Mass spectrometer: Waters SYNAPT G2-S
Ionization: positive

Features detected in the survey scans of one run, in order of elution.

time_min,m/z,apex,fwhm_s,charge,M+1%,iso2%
0.43,269.875,1.7e2,16,-,-,-
0.56,171.150,8.6e2,40,-,-,-
0.62,284.879,1.4e3,20,-,-,-
0.77,142.949,2.1e3,17,-,-,-
0.77,155.082,2.1e3,12,-,-,-
0.77,156.102,1.9e3,24,-,-,-
0.77,123.056,1.2e3,28,-,-,-
0.77,176.067,6.1e2,17,-,-,-
0.85,158.118,2.9e3,17,-,-,-
0.85,152.010,2.6e3,17,-,-,-
0.85,145.050,1.8e3,17,-,-,-
0.85,142.939,1.5e3,13,-,-,-
0.85,162.077,5.2e2,53,-,-,-
0.90,404.997,2.6e3,12,-,-,-
0.90,328.957,2.5e3,12,-,-,-
0.90,158.093,2.0e3,17,-,-,-
0.90,302.086,1.8e3,17,-,-,-
0.90,409.020,1.5e3,20,-,-,-
0.90,198.037,1.5e3,12,-,-,-
0.90,314.085,1.5e3,20,-,-,-
0.90,226.069,1.3e3,20,-,-,-
0.90,326.056,1.3e3,15,-,-,-
0.90,384.188,1.1e3,15,-,-,-
0.90,241.081,7.1e2,20,-,-,-
0.90,273.058,6.6e2,23,-,-,-
0.90,145.967,6.5e2,15,-,-,-
0.98,123.045,2.9e3,12,-,-,-
0.98,230.103,2.7e3,20,-,-,-
0.98,130.050,2.7e3,28,-,-,-
0.98,184.059,2.5e3,25,-,-,-
0.98,150.056,2.4e3,32,-,-,-
0.98,124.051,2.1e3,20,-,-,-
0.98,185.103,2.0e3,20,-,-,-
0.98,248.150,1.7e3,16,-,-,-
0.98,240.085,1.5e3,23,-,-,-
0.98,222.074,1.4e3,12,-,-,-
0.98,229.033,1.2e3,36,-,-,-
0.98,124.992,1.2e3,20,-,-,-
0.98,261.094,1.2e3,25,-,-,-
0.98,364.064,1.2e3,17,-,-,-
0.98,190.017,1.1e3,25,-,-,-
0.98,136.014,9.8e2,15,-,-,-
0.98,224.092,8.7e2,23,-,-,-
0.98,186.992,8.3e2,20,-,-,-
0.98,171.113,8.0e2,20,-,-,-
0.98,188.129,6.9e2,24,-,-,-
0.98,131.951,5.6e2,15,-,-,-
0.98,276.180,4.3e2,20,-,-,-
1.04,101.060,2.4e3,24,-,-,-
1.04,204.064,2.3e3,15,-,-,-
1.04,306.002,2.2e3,20,-,-,-
1.04,357.104,2.1e3,23,1,28,-
1.04,197.006,1.8e3,15,-,-,-
1.04,184.097,1.6e3,25,-,-,-
1.04,227.139,1.6e3,15,-,-,-
1.04,269.111,1.6e3,20,-,-,-
1.04,194.044,1.6e3,20,-,-,-
1.04,122.025,1.6e3,20,-,-,-
1.04,224.067,1.4e3,16,-,-,-
1.04,177.067,1.3e3,15,-,-,-
1.04,158.130,1.1e3,24,-,-,-
1.04,274.165,9.7e2,20,-,-,-
1.10,379.086,2.8e3,33,-,-,-
1.10,181.098,2.6e3,20,-,-,-
1.10,143.034,1.3e3,25,-,-,-
1.10,267.078,1.3e3,20,-,-,-
1.10,163.087,1.3e3,15,-,-,-
1.10,197.055,1.0e3,32,-,-,-
1.10,289.089,9.1e2,16,-,-,-
1.10,281.075,7.1e2,20,-,-,-
1.10,133.077,3.7e2,28,-,-,-
1.18,288.122,2.7e3,23,1,19,-
1.18,185.067,2.6e3,13,-,-,-
1.18,121.065,2.5e3,16,-,-,-
1.18,198.074,2.3e3,20,-,-,-
1.18,253.117,2.0e3,20,-,-,-
1.18,341.048,1.9e3,25,-,-,-
1.18,169.048,1.7e3,13,-,-,-
1.18,167.081,1.2e3,20,-,-,-
1.18,167.032,1.1e3,32,-,-,-
1.18,213.087,1.0e3,28,-,-,-
1.18,228.085,1.0e3,33,-,-,-
1.18,188.055,7.6e2,20,-,-,-
1.18,395.082,7.0e2,20,-,-,-
1.18,212.128,6.8e2,23,-,-,-
1.18,363.028,6.1e2,25,-,-,-
1.18,182.046,5.3e2,32,-,-,-
1.24,185.092,2.4e3,16,-,-,-
1.24,156.139,2.3e3,16,-,-,-
1.24,164.107,2.3e3,13,-,-,-
1.24,270.095,1.6e3,12,-,-,-
1.24,243.042,1.3e3,16,-,-,-
1.24,199.083,8.5e2,16,-,-,-
1.24,149.071,7.0e2,20,-,-,-
1.31,187.059,2.2e3,25,-,-,-
1.31,185.042,2.1e3,21,-,-,-
1.31,180.982,1.6e3,16,-,-,-
1.31,230.114,1.6e3,45,-,-,-
1.31,260.057,7.3e2,21,-,-,-
1.31,164.930,4.5e2,20,-,-,-
1.31,102.014,4.5e2,35,-,-,-
1.31,166.959,3.6e2,20,-,-,-
1.37,199.059,2.9e3,16,-,-,-
1.37,103.055,2.2e3,20,-,-,-
1.37,113.964,1.5e3,53,-,-,-
1.37,365.045,1.5e3,20,-,-,-
1.37,166.123,1.4e3,25,-,-,-
1.37,112.956,5.0e2,28,-,-,-
1.37,130.967,5.0e2,28,-,-,-
1.37,141.960,2.9e2,28,-,-,-
1.45,142.087,2.8e3,15,-,-,-
1.45,148.040,2.3e3,20,-,-,-
1.45,145.050,2.2e3,15,-,-,-
1.45,205.054,1.9e3,28,-,-,-
1.45,429.099,1.1e3,12,-,-,-
1.45,151.923,8.7e2,28,-,-,-
1.45,136.049,6.9e2,23,-,-,-
1.45,193.930,4.8e2,40,-,-,-
1.45,125.987,4.1e2,25,-,-,-
1.51,279.094,2.4e3,45,-,-,-
1.51,190.934,1.4e3,23,-,-,-
1.51,195.912,1.4e3,33,-,-,-
1.51,268.910,1.1e3,25,-,-,-
1.51,233.982,9.7e2,23,-,-,-
1.51,124.991,8.3e2,23,-,-,-
1.51,229.069,7.8e2,33,-,-,-
1.51,144.993,7.8e2,40,-,-,-
1.51,191.941,7.3e2,28,-,-,-
1.51,208.945,6.1e2,28,-,-,-
1.51,139.989,5.4e2,28,-,-,-
1.51,218.930,4.8e2,32,-,-,-
1.51,159.957,4.7e2,28,-,-,-
1.51,192.949,2.9e2,20,-,-,-
1.57,169.062,1.7e3,15,-,-,-
1.57,196.133,1.5e3,12,-,-,-
1.57,229.067,1.0e3,28,-,-,-
1.57,155.003,6.6e2,25,-,-,-
1.57,126.972,4.9e2,36,-,-,-
1.57,283.080,4.6e2,25,-,-,-
1.70,290.138,2.2e3,37,-,-,-
1.78,324.069,2.9e3,29,-,-,-
1.78,220.061,2.7e3,49,-,-,-
1.78,210.076,2.5e3,37,-,-,-
1.78,165.067,2.3e3,12,-,-,-
1.84,286.072,2.8e3,20,-,-,-
1.84,222.113,2.6e3,29,-,-,-
1.84,270.078,2.5e3,24,-,-,-
1.84,193.098,2.4e3,34,-,-,-
1.84,413.106,2.2e3,29,-,-,-
1.84,238.070,2.2e3,17,-,-,-
1.84,394.113,2.0e3,34,-,-,-
1.84,315.105,1.8e3,29,-,-,-
1.84,156.103,1.7e3,24,-,-,-
1.84,237.088,1.2e3,22,-,-,-
1.93,183.113,3.0e3,20,-,-,-
1.93,252.123,2.8e3,37,-,-,-
1.93,198.113,2.7e3,16,-,-,-
1.93,383.096,2.7e3,34,-,-,-
1.93,199.096,2.6e3,37,-,-,-
1.93,287.109,2.4e3,21,-,-,-
1.93,250.108,2.4e3,50,-,-,-
1.93,282.133,2.3e3,25,-,-,-
1.93,165.091,2.2e3,58,-,-,-
1.93,236.129,1.9e3,16,-,-,-
1.93,396.128,1.9e3,24,-,-,-
1.93,292.118,1.9e3,45,-,-,-
1.93,408.129,1.8e3,20,-,-,-
1.93,155.071,1.8e3,29,-,-,-
1.93,168.102,1.8e3,37,-,-,-
1.93,148.076,1.6e3,32,-,-,-
1.99,437.105,2.8e3,34,-,-,-
1.99,249.123,2.8e3,12,-,-,-
1.99,304.119,2.6e3,34,-,-,-
1.99,234.113,2.6e3,29,-,-,-
1.99,453.100,2.6e3,29,-,-,-
1.99,264.124,2.1e3,29,-,-,-
1.99,370.114,2.1e3,25,-,-,-
1.99,248.129,2.1e3,29,-,-,-
1.99,183.065,2.0e3,20,-,-,-
1.99,452.156,1.9e3,45,-,-,-
1.99,215.090,1.7e3,16,-,-,-
1.99,169.050,1.7e3,32,-,-,-
1.99,427.122,1.4e3,49,-,-,-
1.99,415.122,1.4e3,20,-,-,-
1.99,436.124,1.3e3,61,-,-,-
1.99,221.128,1.2e3,32,-,-,-
2.05,306.135,2.5e3,21,-,-,-
2.05,357.116,2.4e3,41,-,-,-
2.05,380.097,1.5e3,34,-,-,-
2.05,123.081,1.3e3,24,-,-,-
2.13,382.114,3.0e3,29,-,-,-
2.13,429.173,2.9e3,33,-,-,-
2.13,205.048,2.4e3,37,-,-,-
2.13,211.095,2.2e3,54,-,-,-
2.13,443.152,2.2e3,34,-,-,-
2.13,246.113,2.1e3,29,-,-,-
2.13,420.129,1.9e3,45,-,-,-
2.13,247.097,1.9e3,42,-,-,-
2.13,233.129,1.5e3,24,-,-,-
2.19,133.102,2.9e3,41,-,-,-
